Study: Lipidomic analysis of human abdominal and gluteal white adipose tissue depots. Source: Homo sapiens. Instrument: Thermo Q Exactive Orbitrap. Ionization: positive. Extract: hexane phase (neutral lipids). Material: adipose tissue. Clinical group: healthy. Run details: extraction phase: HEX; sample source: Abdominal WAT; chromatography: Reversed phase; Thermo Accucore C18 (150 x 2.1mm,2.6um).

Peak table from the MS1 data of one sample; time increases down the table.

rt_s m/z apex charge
963 938.7839 1.3e5 -
966 740.6670 8.9e5 1
966 980.2793 8.8e5 1
966 887.7546 7.0e5 -
966 521.4577 4.8e5 1
966 874.7498 3.0e5 1
966 800.5632 2.4e5 -
966 879.7057 2.1e5 -
966 711.6860 1.6e5 -
966 259.1330 1.5e5 -
969 467.4103 1.2e6 -
969 710.5790 3.9e5 -
969 782.6847 2.9e5 1
969 774.5468 2.7e5 -
972 439.3790 1.0e6 1
972 883.6793 6.9e5 1
972 519.4418 6.0e5 -
972 495.4417 5.2e5 -
972 890.7257 5.0e5 -
972 465.3947 4.0e5 -
972 773.5449 3.2e5 -
972 754.6548 3.2e5 1
972 937.7514 2.6e5 -
972 291.2534 1.8e5 -
972 853.6903 1.7e5 -
972 296.2308 1.5e5 -
974 932.7912 7.5e5 1
974 808.7020 4.2e5 -
974 848.7344 3.1e5 -
974 799.5606 2.6e5 -
974 729.5204 1.9e5 -
974 277.1288 1.6e5 -
974 801.5636 1.4e5 -
977 838.6929 1.8e6 1
977 906.7758 1.4e6 1
977 843.6490 7.1e5 1
977 636.6299 5.4e5 -
977 777.6010 5.2e5 1
977 935.7107 4.8e5 -
977 911.7336 4.7e5 1
977 857.6640 4.5e5 1
977 835.6038 3.2e5 -
977 826.5799 2.5e5 -
977 668.6200 2.2e5 -
977 547.4732 2.0e5 -
977 600.4687 1.6e5 -
977 935.8091 1.5e5 -
980 824.6766 1.1e6 1
980 829.6328 2.6e5 -
980 736.7345 2.4e5 -
980 439.1512 2.1e5 -
980 877.5763 2.0e5 -
980 825.7371 1.7e5 -
982 909.6949 8.3e5 1
982 411.3474 5.9e5 -
982 751.5858 4.9e5 -
982 736.7008 4.9e5 -
982 710.6827 3.6e5 -
982 491.4103 3.1e5 -
985 437.3631 8.0e5 1
985 463.3789 3.6e5 -
985 578.5227 2.3e5 -
985 809.7056 2.1e5 -
985 930.7728 2.0e5 -
985 785.6280 1.8e5 -
985 710.7142 1.7e5 -
985 576.5072 1.7e5 -
985 550.4922 1.6e5 -
985 251.0005 1.5e5 -
985 370.1289 1.4e5 -
988 803.6163 9.7e5 1
988 806.6870 7.9e5 1
988 780.6711 6.7e5 1
988 788.6015 3.5e5 -
988 880.7585 3.3e5 -
988 940.7975 3.3e5 -
988 881.7622 3.1e5 1
988 819.5915 3.1e5 -
988 845.7120 2.6e5 -
988 350.3271 1.9e5 -
988 793.7072 1.9e5 -
988 379.2525 1.4e5 -
988 651.8670 1.2e5 -
990 286.2383 4.0e5 -
990 423.1998 3.7e5 -
990 273.1678 3.6e5 -
993 523.4732 3.9e5 -
993 332.3318 2.3e5 -
996 656.6327 6.9e5 1
996 855.7054 4.6e5 1
996 372.3201 1.6e5 -
996 936.7156 1.5e5 -
996 692.8358 1.4e5 -
999 843.7291 1.4e6 -
999 832.7031 8.6e5 1
999 489.3973 3.6e5 -
999 887.6382 2.9e5 -
999 855.7442 2.8e5 1
999 930.8150 2.5e5 -
999 765.6043 2.4e5 -
999 328.0820 1.9e5 -
999 273.1852 1.4e5 -
1001 864.7090 1.7e6 1
1001 869.6642 6.8e5 1
1001 916.7418 5.5e5 1
1001 902.7813 5.2e5 1
1001 907.7366 3.6e5 1
1001 811.6438 2.4e5 -
1001 837.6629 2.3e5 -
1004 817.6332 1.6e6 1
1004 876.7658 8.3e5 1
1004 833.6070 3.6e5 1
1004 608.6354 2.7e5 -
1004 921.6963 2.3e5 -
1004 891.7292 2.2e5 -
1004 702.8648 1.8e5 -
1007 313.1440 8.3e5 1
1007 327.0087 7.3e5 -
1007 881.7211 6.3e5 -
1007 369.1257 5.0e5 -
1007 909.7508 3.9e5 -
1007 565.6035 2.8e5 -
1007 270.9782 1.9e5 -
1007 852.7080 1.5e5 -
1007 267.1724 1.5e5 -
1007 754.6857 1.4e5 -
1007 273.2623 1.2e5 -
1009 745.5755 1.0e6 1
1009 327.0786 8.2e5 -
1009 329.0057 6.8e5 -
1009 719.5599 6.2e5 1
1009 540.4700 2.3e5 -
1009 824.7336 2.2e5 -
1009 358.2015 1.6e5 -
1009 573.8510 1.3e5 -
1012 536.4388 1.6e6 1
1012 797.6074 5.9e5 1
1012 420.8859 4.8e5 -
1012 556.8611 2.7e5 -
1012 634.8775 2.5e5 -
1012 537.3965 1.8e5 -
1012 505.8644 1.7e5 -
1015 650.6459 1.1e6 1
1015 430.9148 9.4e5 -
1015 732.6171 6.7e5 -
1015 672.6280 5.6e5 -
1015 737.5758 4.6e5 -
1015 945.7521 2.5e5 -
1015 422.8826 1.5e5 -
1015 708.5138 1.3e5 -
1015 584.4743 1.3e5 -
1017 771.5914 9.4e5 1
1017 1054.2983 8.5e5 1
1017 498.9025 5.6e5 -
1017 566.8901 3.6e5 -
1017 294.9395 3.3e5 -
1017 624.8487 2.0e5 -
1017 831.6488 1.9e5 -
1017 259.1328 1.7e5 -
1017 354.8949 1.5e5 -
1017 273.1853 1.4e5 -
1020 362.9270 8.3e5 -
1020 885.6950 6.8e5 1
1020 891.7306 3.3e5 -
1020 331.0027 3.0e5 -
1020 515.8930 2.5e5 -
1020 425.1354 2.3e5 -
1020 914.7290 2.2e5 -
1020 830.6889 2.2e5 -
1023 924.7703 1.3e6 -
1023 913.6683 9.6e5 1
1023 744.6546 3.7e5 -
1023 437.3465 2.2e5 -
1023 312.2537 1.5e5 -
1023 256.9624 1.4e5 -
1025 807.6488 1.5e6 1
1025 861.6376 1.3e6 1
1025 352.8982 4.2e5 -
1025 823.6245 3.2e5 1
1028 887.6533 6.2e5 1
1028 942.7555 5.6e5 1
1028 833.6636 5.2e5 1
1028 947.8446 1.7e5 -
1028 283.1756 1.4e5 -
1031 811.6191 1.8e6 -
1031 937.7254 9.8e5 1
1031 945.8303 7.2e5 -
1031 908.7906 4.2e5 -
1031 859.6789 3.8e5 1
1031 900.7655 2.6e5 -
1031 483.4092 1.8e5 -
1034 837.6197 9.5e5 -
1034 850.7508 8.4e5 1
1034 947.7721 4.3e5 1
1034 852.7097 1.6e5 -
1036 738.7163 1.6e6 1
1036 942.8103 6.6e5 1
1036 801.5752 4.7e5 -
1036 795.7246 3.9e5 -
1036 883.7777 1.9e5 -
